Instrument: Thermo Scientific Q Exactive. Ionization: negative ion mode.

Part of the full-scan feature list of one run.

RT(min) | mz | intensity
12.02 | 313.931 | 8.7e4
12.02 | 204.970 | 8.3e4
12.04 | 278.000 | 2.5e5
12.04 | 196.994 | 1.5e5
12.04 | 181.009 | 1.5e5
12.04 | 236.953 | 1.4e5
12.04 | 246.981 | 7.4e4
12.04 | 141.071 | 6.5e4
12.04 | 188.905 | 6.3e4
12.04 | 101.981 | 4.7e4
12.07 | 187.097 | 2.7e5
12.07 | 143.991 | 9.0e4
12.09 | 347.140 | 1.5e5
12.09 | 130.040 | 9.2e4
12.09 | 140.963 | 7.6e4
12.09 | 320.047 | 7.1e4
12.11 | 348.139 | 4.1e5
12.14 | 116.972 | 2.0e5
12.16 | 117.038 | 2.4e5
12.16 | 285.001 | 1.7e5
12.16 | 312.988 | 1.3e5
12.16 | 289.050 | 1.2e5
12.16 | 283.141 | 9.3e4
12.16 | 225.053 | 9.3e4
12.16 | 248.973 | 5.8e4
12.16 | 240.155 | 5.4e4
12.19 | 116.111 | 3.3e5
12.19 | 160.089 | 1.5e5
12.19 | 475.133 | 6.9e4
12.19 | 158.033 | 4.9e4
12.21 | 470.227 | 4.0e5
12.21 | 87.027 | 2.5e5
12.21 | 145.030 | 1.1e5
12.21 | 158.939 | 1.1e5
12.21 | 207.058 | 9.1e4
12.21 | 534.222 | 7.5e4
12.21 | 200.087 | 4.8e4
12.21 | 197.093 | 4.6e4
12.21 | 409.103 | 4.4e4
12.23 | 221.159 | 4.0e5
